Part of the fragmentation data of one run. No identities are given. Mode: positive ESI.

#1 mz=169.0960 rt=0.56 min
{"peak_list": [[70.061, 27.5], [71.064, 3.2], [82.063, 1.4], [85.034, 2.1], [86.056, 1.7], [107.069, 2.3], [125.067, 3.0], [129.065, 1.4], [129.097, 2.9], [152.065, 0.8], [153.056, 1.6], [169.094, 100.0]]}

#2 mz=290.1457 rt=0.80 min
{"peak_list": [[162.841, 0.7], [167.122, 0.5], [219.097, 1.2], [250.106, 1.9], [272.091, 0.9], [275.043, 0.6], [279.302, 0.8], [290.147, 100.0]]}

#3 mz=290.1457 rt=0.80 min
{"peak_list": [[123.079, 3.8], [137.064, 2.2], [194.061, 2.6], [235.143, 1.9], [236.839, 10.3], [290.145, 100.0]]}

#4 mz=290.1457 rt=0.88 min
{"peak_list": [[290.141, 100.0]]}

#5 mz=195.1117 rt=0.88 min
{"peak_list": [[58.060, 8.0], [70.060, 100.0], [83.061, 7.6], [84.038, 7.6], [84.075, 12.7], [86.092, 10.3], [95.040, 7.4], [98.054, 38.3], [112.085, 4.4], [129.058, 6.4], [151.114, 22.7], [152.013, 4.9], [169.128, 8.8], [178.088, 7.4]]}

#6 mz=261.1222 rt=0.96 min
{"peak_list": [[70.061, 100.0], [71.064, 7.7], [98.050, 5.9], [107.045, 13.3], [108.046, 13.2], [113.071, 14.9], [115.079, 6.6], [136.071, 66.7], [137.071, 16.9], [137.992, 5.5], [138.074, 6.4], [147.035, 8.2], [155.073, 7.8], [233.127, 6.6]]}

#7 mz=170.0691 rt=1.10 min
{"peak_list": [[56.995, 14.5], [58.014, 6.3], [69.029, 26.3], [85.008, 26.3], [86.029, 100.0], [86.991, 10.7], [98.016, 3.0], [124.032, 25.2], [126.012, 15.9], [127.015, 2.4], [153.028, 7.8], [168.050, 6.0]]}

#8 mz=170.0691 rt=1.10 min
{"peak_list": [[56.995, 8.0], [57.015, 5.8], [68.020, 13.2], [69.029, 27.1], [71.009, 6.2], [85.009, 10.2], [86.030, 100.0], [87.032, 8.1], [91.023, 7.3], [98.018, 11.5], [126.009, 13.1], [151.016, 9.8], [153.031, 4.2], [168.039, 5.0]]}

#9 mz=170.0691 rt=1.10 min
{"peak_list": [[54.989, 10.4], [56.993, 23.1], [58.022, 6.4], [58.037, 29.1], [68.021, 100.0], [69.013, 10.0], [71.019, 15.6], [77.007, 24.1], [86.029, 30.9], [112.004, 9.3], [115.021, 13.2], [116.024, 22.0], [129.003, 9.4], [158.043, 7.8]]}

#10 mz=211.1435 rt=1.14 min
{"peak_list": [[70.059, 100.0], [86.093, 9.4], [98.091, 5.7], [114.085, 19.6], [127.081, 12.5], [138.120, 7.1], [154.072, 3.5], [166.118, 8.9], [183.143, 20.1], [195.083, 7.3]]}

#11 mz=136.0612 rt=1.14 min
{"peak_list": [[67.024, 7.4], [82.034, 7.4], [82.058, 6.3], [92.019, 16.5], [94.034, 11.6], [94.057, 5.3], [95.067, 2.3], [107.055, 2.8], [109.044, 3.0], [110.053, 4.4], [119.029, 100.0], [120.031, 11.6], [123.045, 2.5]]}

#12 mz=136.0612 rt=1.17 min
{"peak_list": [[66.031, 63.5], [69.054, 17.4], [70.061, 100.0], [81.934, 65.0], [96.021, 23.2], [96.071, 93.2], [108.073, 92.4], [109.078, 30.6], [119.028, 35.1], [133.994, 62.5]]}

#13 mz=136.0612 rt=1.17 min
{"peak_list": [[55.052, 20.5], [67.047, 8.0], [68.047, 19.8], [69.049, 36.2], [75.999, 37.6], [78.028, 19.5], [92.018, 11.0], [94.058, 43.4], [95.063, 21.8], [96.077, 19.9], [108.069, 6.5], [109.073, 12.7], [109.084, 11.5], [119.028, 100.0]]}

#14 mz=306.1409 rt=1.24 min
{"peak_list": [[91.020, 66.0], [104.072, 77.4], [137.032, 41.4], [153.029, 46.9], [181.057, 14.7], [198.012, 62.2], [265.046, 28.5], [288.079, 100.0]]}

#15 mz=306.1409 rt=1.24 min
{"peak_list": [[60.054, 54.8], [84.014, 100.0], [104.074, 70.5], [105.016, 78.8], [140.103, 67.2], [154.065, 26.7], [162.099, 62.3], [168.052, 40.9], [180.064, 33.4], [234.036, 20.5], [306.142, 50.5]]}

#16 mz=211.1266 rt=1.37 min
{"peak_list": [[70.063, 100.0], [86.095, 58.6], [89.038, 40.0], [101.995, 23.0], [114.092, 30.0], [114.132, 23.2], [125.016, 18.1], [128.066, 43.8], [166.117, 26.8], [182.078, 25.2], [182.092, 41.8], [183.148, 22.4], [185.100, 22.2], [193.130, 18.4]]}

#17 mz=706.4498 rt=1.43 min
{"peak_list": [[706.454, 100.0]]}

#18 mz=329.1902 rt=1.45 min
{"peak_list": [[73.064, 60.5], [83.051, 62.4], [96.076, 100.0], [98.059, 71.4], [103.052, 78.6], [116.046, 84.3], [121.068, 65.5], [125.071, 97.3], [144.086, 68.9], [149.069, 74.8], [151.987, 91.5], [170.110, 70.6], [207.102, 60.6], [283.091, 75.5]]}

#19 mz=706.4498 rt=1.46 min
{"peak_list": [[169.044, 1.4], [706.458, 100.0]]}

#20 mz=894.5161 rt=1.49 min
{"peak_list": [[889.987, 0.8], [894.520, 100.0]]}

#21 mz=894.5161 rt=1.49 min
{"peak_list": [[748.456, 1.9], [891.834, 0.6], [894.522, 100.0]]}

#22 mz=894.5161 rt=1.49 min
{"peak_list": [[55.054, 2.6], [62.981, 1.8], [308.129, 0.6], [353.094, 1.2], [398.344, 2.2], [491.980, 1.8], [732.445, 0.6], [814.393, 0.5], [894.523, 100.0]]}

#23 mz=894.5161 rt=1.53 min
{"peak_list": [[280.185, 5.7], [407.140, 4.0], [503.154, 0.9], [706.436, 2.6], [805.946, 3.7], [836.754, 5.2], [853.307, 4.4], [880.585, 2.0], [894.515, 100.0]]}

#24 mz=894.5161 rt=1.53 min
{"peak_list": [[71.049, 9.0], [352.879, 8.4], [415.187, 1.3], [647.252, 4.2], [877.374, 2.8], [894.519, 100.0]]}

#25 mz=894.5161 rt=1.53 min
{"peak_list": [[93.070, 20.2], [126.955, 8.9], [137.058, 2.9], [268.090, 8.2], [268.999, 13.9], [311.123, 17.1], [315.671, 3.3], [343.190, 5.7], [352.900, 2.2], [407.069, 7.0], [430.927, 15.9], [699.131, 10.7], [889.769, 5.2], [894.518, 100.0]]}

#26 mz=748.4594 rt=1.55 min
{"peak_list": [[747.283, 0.6], [748.284, 1.0], [748.459, 100.0], [748.873, 0.7]]}

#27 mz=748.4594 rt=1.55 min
{"peak_list": [[133.085, 1.1], [274.085, 0.9], [316.226, 1.2], [425.150, 2.3], [465.249, 2.4], [743.865, 0.5], [745.309, 0.6], [748.461, 100.0]]}

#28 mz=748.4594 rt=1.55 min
{"peak_list": [[197.132, 1.6], [210.146, 1.1], [367.135, 0.9], [588.376, 1.6], [601.178, 1.4], [744.138, 0.6], [744.601, 0.6], [748.460, 100.0]]}

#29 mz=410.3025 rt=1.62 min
{"peak_list": [[98.096, 0.6], [410.305, 100.0]]}

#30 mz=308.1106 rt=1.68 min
{"peak_list": [[104.981, 4.0], [133.081, 3.6], [142.061, 6.6], [143.067, 4.7], [153.092, 4.0], [160.119, 5.0], [179.102, 8.7], [207.017, 3.4], [220.078, 5.3], [235.025, 6.4], [248.975, 3.2], [252.186, 6.3], [281.211, 3.8], [308.111, 100.0]]}

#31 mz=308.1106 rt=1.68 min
{"peak_list": [[59.049, 29.4], [70.068, 18.3], [105.067, 18.2], [115.053, 24.7], [122.093, 15.4], [133.014, 100.0], [135.012, 31.9], [142.069, 27.4], [143.067, 17.1], [149.043, 30.9], [162.060, 18.7], [170.056, 16.7], [215.081, 19.0], [219.087, 17.7]]}

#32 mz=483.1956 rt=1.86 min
{"peak_list": [[57.067, 10.4], [59.051, 6.4], [80.944, 16.1], [86.094, 9.5], [95.008, 14.7], [101.055, 8.5], [157.044, 13.9], [187.055, 7.3], [217.063, 6.4], [319.107, 12.0], [363.133, 32.4], [406.100, 6.7], [468.306, 6.4], [483.197, 100.0]]}

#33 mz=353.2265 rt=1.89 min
{"peak_list": [[55.050, 16.8], [121.032, 26.8], [133.087, 15.2], [172.952, 31.1], [180.090, 13.9], [198.083, 18.6], [227.137, 31.0], [254.172, 18.6], [294.279, 15.4], [325.146, 15.6], [335.209, 45.2], [335.230, 22.0], [335.259, 15.3], [353.223, 100.0]]}

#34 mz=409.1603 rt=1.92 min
{"peak_list": [[57.029, 7.4], [114.092, 3.7], [117.041, 1.6], [149.039, 7.6], [150.118, 4.5], [169.072, 2.2], [177.127, 3.1], [179.113, 2.7], [267.164, 2.8], [289.093, 9.1], [290.096, 2.3], [391.129, 2.1], [392.293, 5.5], [409.156, 100.0]]}

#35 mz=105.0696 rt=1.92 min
{"peak_list": [[51.019, 41.8], [54.038, 3.5], [65.034, 2.4], [74.914, 10.1], [77.032, 100.0], [78.036, 28.8], [79.048, 62.0], [79.073, 3.2], [80.048, 12.0], [103.048, 26.6]]}

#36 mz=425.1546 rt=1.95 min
{"peak_list": [[101.055, 41.6], [109.101, 11.7], [130.951, 29.6], [154.055, 100.0], [165.158, 66.4], [194.100, 64.3], [369.186, 70.7], [379.046, 32.5], [379.137, 21.1], [397.146, 61.6], [410.160, 76.2]]}

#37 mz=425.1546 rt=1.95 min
{"peak_list": [[133.085, 50.6], [136.066, 100.0], [183.112, 85.0], [196.176, 64.9], [255.141, 41.0], [258.999, 42.1], [275.199, 65.2], [291.190, 39.1], [292.040, 58.2], [306.081, 61.6], [382.673, 65.2], [391.139, 41.7], [409.156, 59.6], [410.145, 57.8]]}

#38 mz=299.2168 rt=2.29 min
{"peak_list": [[55.018, 12.1], [103.056, 10.3], [109.099, 26.8], [143.187, 17.2], [147.114, 9.4], [173.128, 13.3], [195.094, 19.4], [201.163, 14.1], [254.074, 12.1], [256.027, 8.8], [258.154, 13.7], [266.994, 19.6], [268.263, 16.3], [299.217, 100.0]]}

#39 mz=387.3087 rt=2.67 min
{"peak_list": [[75.046, 27.8], [81.031, 50.5], [103.076, 45.1], [131.067, 11.9], [165.163, 22.0], [193.094, 22.5], [239.229, 32.2], [239.245, 13.5], [263.076, 36.3], [267.219, 10.4], [315.285, 21.1], [355.084, 15.6], [370.271, 16.3], [387.304, 100.0]]}

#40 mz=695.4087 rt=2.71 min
{"peak_list": [[117.099, 3.2], [279.232, 5.3], [399.260, 5.3], [469.437, 5.1], [530.381, 3.2], [585.336, 1.9], [597.453, 3.4], [639.325, 3.2], [659.580, 2.6], [674.406, 6.4], [677.974, 2.4], [678.559, 5.6], [681.236, 2.0], [695.410, 100.0]]}

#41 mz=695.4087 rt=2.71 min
{"peak_list": [[97.024, 6.9], [163.056, 12.2], [249.107, 7.0], [265.098, 5.3], [320.332, 4.9], [389.412, 9.3], [397.189, 8.4], [407.268, 5.7], [435.258, 6.2], [437.346, 7.0], [553.468, 4.6], [582.353, 10.3], [649.339, 10.1], [695.411, 100.0]]}

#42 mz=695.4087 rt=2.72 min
{"peak_list": [[83.084, 12.6], [87.041, 26.5], [97.062, 16.8], [120.962, 23.7], [189.046, 15.2], [221.141, 17.6], [231.173, 7.9], [249.176, 8.8], [317.168, 9.0], [333.196, 13.5], [461.237, 8.7], [566.447, 7.5], [640.305, 11.2], [695.412, 100.0]]}

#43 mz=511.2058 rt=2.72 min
{"peak_list": [[59.049, 14.7], [73.031, 7.0], [139.034, 12.7], [165.124, 3.5], [189.084, 10.2], [214.135, 5.6], [279.183, 8.5], [298.152, 2.5], [379.797, 13.1], [443.289, 10.2], [466.221, 9.1], [493.330, 4.2], [504.861, 6.6], [511.209, 100.0]]}

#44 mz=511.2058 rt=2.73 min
{"peak_list": [[73.025, 15.0], [87.041, 23.9], [133.091, 31.7], [154.124, 14.7], [167.178, 12.3], [189.035, 10.1], [233.144, 9.9], [247.115, 10.8], [259.112, 14.4], [301.266, 9.6], [311.176, 13.0], [450.313, 10.0], [467.252, 16.0], [511.210, 100.0]]}

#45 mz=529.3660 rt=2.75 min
{"peak_list": [[81.029, 5.0], [89.061, 5.1], [173.098, 7.8], [252.232, 6.6], [285.236, 5.3], [315.197, 12.1], [338.239, 1.6], [353.210, 13.2], [403.229, 4.9], [471.190, 2.6], [497.331, 8.5], [514.356, 4.6], [515.516, 9.6], [529.367, 100.0]]}

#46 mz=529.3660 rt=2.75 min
{"peak_list": [[59.046, 6.0], [64.975, 8.0], [177.109, 8.0], [200.129, 4.4], [223.036, 6.0], [246.121, 4.2], [251.194, 12.4], [352.250, 5.0], [359.280, 6.9], [371.238, 11.1], [439.312, 5.1], [471.248, 5.4], [515.524, 3.4], [529.372, 100.0]]}

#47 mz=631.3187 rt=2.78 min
{"peak_list": [[332.400, 1.7], [435.332, 0.9], [473.464, 1.4], [478.976, 0.9], [628.727, 0.8], [631.320, 100.0]]}

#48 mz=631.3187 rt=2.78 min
{"peak_list": [[200.963, 0.6], [302.819, 1.2], [363.226, 2.0], [379.422, 0.8], [441.290, 2.1], [585.538, 2.0], [596.609, 0.7], [613.406, 0.7], [631.323, 100.0]]}

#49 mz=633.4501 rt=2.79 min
{"peak_list": [[132.887, 2.6], [260.118, 2.2], [332.143, 2.3], [395.228, 1.6], [454.933, 1.8], [486.298, 1.4], [519.303, 2.5], [600.526, 2.6], [620.319, 4.0], [627.921, 2.6], [633.451, 100.0]]}

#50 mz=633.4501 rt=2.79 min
{"peak_list": [[111.022, 1.0], [218.126, 5.0], [293.161, 6.5], [319.153, 3.0], [320.233, 4.2], [364.243, 2.9], [403.118, 1.4], [453.341, 0.9], [461.268, 2.4], [561.222, 1.6], [617.412, 3.3], [633.453, 100.0]]}

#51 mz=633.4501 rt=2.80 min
{"peak_list": [[72.078, 8.4], [124.936, 14.8], [206.150, 22.1], [231.082, 10.1], [259.165, 5.6], [259.186, 12.2], [260.169, 7.7], [427.196, 12.0], [549.352, 13.7], [550.048, 5.3], [591.398, 11.7], [607.325, 5.7], [609.329, 15.7], [633.449, 100.0]]}

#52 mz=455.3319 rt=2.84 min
{"peak_list": [[455.336, 100.0]]}

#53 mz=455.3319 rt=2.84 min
{"peak_list": [[186.120, 16.1], [455.326, 100.0]]}

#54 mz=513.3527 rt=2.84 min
{"peak_list": [[118.055, 9.2], [200.208, 3.0], [456.354, 16.8], [457.333, 4.9], [477.320, 2.3], [513.352, 100.0]]}

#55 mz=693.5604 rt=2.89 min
{"peak_list": [[533.516, 0.8], [693.565, 100.0]]}

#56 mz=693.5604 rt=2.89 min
{"peak_list": [[57.068, 0.9], [89.059, 0.6], [105.072, 1.5], [124.919, 0.8], [457.348, 0.6], [584.426, 1.4], [635.429, 0.5], [647.376, 1.1], [649.468, 1.0], [678.670, 0.5], [693.565, 100.0]]}

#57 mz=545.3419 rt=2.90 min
{"peak_list": [[89.056, 1.5], [170.083, 0.8], [291.759, 0.7], [389.204, 1.7], [389.232, 2.0], [479.275, 1.0], [503.350, 0.6], [542.539, 0.6], [545.345, 100.0]]}

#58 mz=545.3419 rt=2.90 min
{"peak_list": [[89.058, 13.4], [92.059, 39.9], [96.088, 19.9], [174.122, 20.6], [193.196, 14.3], [233.082, 9.7], [243.112, 15.0], [289.102, 8.5], [313.226, 19.0], [356.218, 9.2], [371.162, 8.1], [481.354, 19.8], [511.332, 34.9], [545.343, 100.0]]}

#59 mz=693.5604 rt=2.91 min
{"peak_list": [[690.582, 0.5], [693.564, 100.0]]}

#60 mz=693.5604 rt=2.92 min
{"peak_list": [[110.105, 1.1], [212.131, 2.1], [324.987, 1.3], [409.278, 0.6], [584.511, 2.0], [624.243, 0.5], [676.543, 1.0], [693.563, 100.0]]}

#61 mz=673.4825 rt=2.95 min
{"peak_list": [[111.121, 0.7], [356.951, 0.6], [364.768, 0.9], [514.393, 0.6], [560.398, 1.2], [589.410, 0.5], [629.455, 0.6], [673.487, 100.0]]}

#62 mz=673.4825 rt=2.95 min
{"peak_list": [[415.330, 7.4], [416.324, 6.3], [442.335, 4.4], [461.333, 32.6], [462.337, 9.2], [514.395, 17.7], [515.397, 4.2], [515.418, 3.3], [516.403, 3.4], [543.392, 3.2], [560.403, 92.4], [561.405, 31.4], [562.411, 5.0], [673.485, 100.0]]}

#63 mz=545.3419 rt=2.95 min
{"peak_list": [[125.018, 9.5], [316.236, 2.3], [403.413, 13.5], [463.275, 6.4], [499.355, 1.1], [529.538, 6.4], [545.344, 100.0]]}

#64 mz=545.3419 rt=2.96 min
{"peak_list": [[189.054, 4.9], [211.028, 3.3], [247.054, 21.2], [271.117, 3.1], [287.083, 9.9], [306.100, 6.2], [317.170, 11.8], [429.302, 12.7], [448.217, 13.9], [467.459, 10.9], [486.306, 10.9], [502.288, 6.3], [528.806, 1.6], [545.347, 100.0]]}

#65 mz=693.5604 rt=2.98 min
{"peak_list": [[689.402, 0.5], [693.565, 100.0]]}

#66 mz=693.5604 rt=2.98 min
{"peak_list": [[56.914, 1.2], [191.103, 1.2], [515.517, 0.8], [609.328, 0.5], [641.539, 0.7], [646.338, 2.0], [667.713, 0.7], [693.564, 100.0]]}

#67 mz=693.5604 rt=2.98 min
{"peak_list": [[57.069, 2.9], [109.038, 0.7], [410.216, 0.7], [423.176, 0.8], [437.333, 1.2], [477.324, 0.8], [677.560, 1.6], [690.070, 1.1], [693.562, 100.0]]}

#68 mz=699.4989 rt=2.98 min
{"peak_list": [[586.408, 0.9], [614.255, 0.8], [699.507, 100.0]]}

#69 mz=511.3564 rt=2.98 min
{"peak_list": [[115.074, 7.5], [115.838, 2.1], [182.889, 18.1], [487.289, 1.0], [495.353, 7.5], [511.359, 100.0]]}

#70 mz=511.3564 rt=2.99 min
{"peak_list": [[128.115, 5.7], [135.084, 4.6], [161.115, 2.2], [205.106, 6.3], [219.210, 1.4], [297.196, 4.8], [407.358, 3.5], [423.310, 3.8], [433.192, 1.0], [444.958, 2.5], [494.384, 8.7], [511.359, 100.0]]}

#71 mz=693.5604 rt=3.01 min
{"peak_list": [[87.042, 1.8], [290.149, 0.7], [421.264, 2.0], [598.545, 0.5], [677.485, 1.3], [689.012, 1.0], [693.562, 100.0]]}

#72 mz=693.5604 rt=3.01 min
{"peak_list": [[89.056, 4.1], [97.032, 3.5], [119.087, 2.4], [242.288, 1.8], [249.128, 1.1], [263.110, 1.8], [299.111, 1.9], [311.284, 4.6], [332.299, 0.9], [402.375, 2.2], [421.221, 1.9], [465.265, 2.2], [651.055, 2.5], [693.562, 100.0]]}

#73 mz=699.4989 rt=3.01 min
{"peak_list": [[59.063, 3.8], [72.083, 12.0], [73.082, 3.4], [131.032, 4.7], [231.170, 5.0], [430.906, 3.0], [471.374, 7.4], [487.351, 3.6], [540.437, 3.6], [586.961, 4.9], [608.382, 3.5], [693.992, 5.8], [694.990, 7.5], [699.501, 100.0]]}

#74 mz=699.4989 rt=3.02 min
{"peak_list": [[71.083, 8.0], [115.070, 6.5], [125.112, 7.6], [210.113, 13.5], [299.238, 7.1], [311.308, 6.6], [312.291, 23.1], [314.715, 11.4], [342.996, 12.4], [416.261, 7.7], [430.919, 8.2], [503.385, 6.9], [632.440, 7.4], [699.500, 100.0]]}

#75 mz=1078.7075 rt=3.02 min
{"peak_list": [[58.890, 0.5], [332.187, 0.6], [549.250, 1.1], [699.509, 0.7], [931.622, 0.9], [943.969, 0.7], [995.116, 0.6], [1063.486, 0.7], [1065.143, 0.6], [1073.194, 0.5], [1073.671, 0.5], [1078.710, 100.0]]}

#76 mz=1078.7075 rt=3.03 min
{"peak_list": [[87.046, 0.9], [682.348, 0.7], [692.388, 0.6], [995.727, 0.7], [1016.689, 0.7], [1061.662, 0.6], [1063.284, 0.7], [1073.072, 0.5], [1078.713, 100.0]]}

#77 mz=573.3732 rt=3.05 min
{"peak_list": [[149.093, 3.3], [573.370, 100.0]]}

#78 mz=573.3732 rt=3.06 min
{"peak_list": [[70.072, 100.0], [151.034, 17.3], [157.081, 22.2], [264.120, 19.0], [333.795, 6.8], [394.789, 15.2], [414.333, 25.6], [457.317, 27.6], [503.040, 11.8], [529.252, 13.4], [557.362, 11.1], [573.367, 68.4]]}

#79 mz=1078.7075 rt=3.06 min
{"peak_list": [[347.941, 4.5], [671.480, 6.4], [1072.583, 0.8], [1072.629, 1.6], [1073.161, 1.8], [1073.648, 2.1], [1076.528, 2.1], [1078.710, 100.0]]}

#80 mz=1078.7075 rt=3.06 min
{"peak_list": [[87.047, 4.9], [385.949, 3.3], [680.342, 4.0], [850.222, 3.2], [896.539, 3.2], [931.623, 6.0], [942.876, 4.1], [1012.744, 3.3], [1033.481, 1.4], [1052.673, 12.6], [1052.723, 1.7], [1078.709, 100.0]]}

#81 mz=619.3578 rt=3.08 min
{"peak_list": [[257.252, 13.9], [354.090, 16.5], [604.422, 12.0], [616.425, 2.3], [619.359, 100.0]]}

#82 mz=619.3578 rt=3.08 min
{"peak_list": [[283.019, 10.7], [285.021, 21.1], [285.246, 18.0], [299.239, 15.7], [310.159, 4.8], [517.324, 9.1], [574.364, 20.3], [615.611, 3.0], [619.362, 100.0]]}

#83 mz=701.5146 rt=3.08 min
{"peak_list": [[429.096, 0.5], [475.382, 1.7], [489.358, 1.7], [586.635, 0.5], [588.443, 1.1], [589.439, 1.6], [658.496, 1.2], [668.483, 0.8], [681.811, 0.8], [697.525, 0.9], [699.270, 0.5], [701.519, 100.0]]}

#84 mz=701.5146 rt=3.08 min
{"peak_list": [[231.170, 1.5], [264.273, 1.9], [289.002, 1.4], [330.236, 0.9], [471.348, 1.6], [475.391, 1.0], [489.371, 1.3], [490.358, 2.1], [587.447, 1.4], [588.437, 5.8], [589.454, 1.3], [592.463, 2.1], [685.287, 0.7], [701.521, 100.0]]}

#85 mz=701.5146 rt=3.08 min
{"peak_list": [[72.083, 7.0], [106.068, 2.5], [390.296, 3.2], [391.136, 5.2], [391.157, 3.1], [443.355, 3.4], [444.360, 4.9], [489.359, 23.4], [542.421, 12.7], [543.420, 9.0], [588.433, 44.6], [589.433, 14.0], [657.490, 2.5], [701.518, 100.0]]}

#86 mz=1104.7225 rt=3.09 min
{"peak_list": [[473.776, 1.5], [480.824, 1.7], [895.795, 3.5], [1094.244, 1.4], [1099.259, 1.0], [1100.790, 0.7], [1104.732, 100.0]]}

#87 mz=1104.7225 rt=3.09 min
{"peak_list": [[383.018, 5.0], [612.319, 2.7], [743.565, 1.7], [913.642, 2.0], [914.134, 4.0], [1014.777, 4.4], [1046.676, 3.5], [1059.534, 0.8], [1067.066, 0.8], [1104.729, 100.0]]}

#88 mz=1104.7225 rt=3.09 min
{"peak_list": [[270.713, 2.4], [377.219, 5.7], [394.976, 7.8], [444.040, 5.3], [511.255, 2.6], [561.270, 3.0], [707.846, 3.9], [838.472, 2.9], [844.563, 2.7], [858.611, 3.8], [956.686, 3.0], [957.659, 3.2], [1102.532, 3.1], [1104.729, 100.0]]}

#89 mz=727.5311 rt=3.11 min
{"peak_list": [[375.824, 1.0], [515.373, 2.2], [516.100, 0.6], [579.897, 1.0], [614.436, 0.5], [727.535, 100.0]]}

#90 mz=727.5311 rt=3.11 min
{"peak_list": [[89.060, 6.3], [231.166, 5.5], [266.151, 4.4], [469.375, 8.2], [515.389, 12.2], [524.403, 8.0], [568.439, 9.5], [569.439, 4.9], [570.460, 4.7], [613.083, 4.4], [614.452, 38.9], [615.458, 12.4], [683.515, 4.5], [727.536, 100.0]]}

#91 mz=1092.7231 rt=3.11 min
{"peak_list": [[334.392, 0.8], [784.598, 0.8], [830.612, 1.2], [915.291, 0.6], [946.573, 1.0], [1048.688, 0.6], [1085.634, 0.5], [1092.727, 100.0]]}

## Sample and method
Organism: Antarctic bacteria
Mass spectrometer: Agilent QTOF
Treatment: sodium nitroprusside (SNP)
Medium: M1
Project: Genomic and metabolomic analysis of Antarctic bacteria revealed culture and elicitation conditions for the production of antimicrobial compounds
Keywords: Metabolome, Antarctic, Bacteria
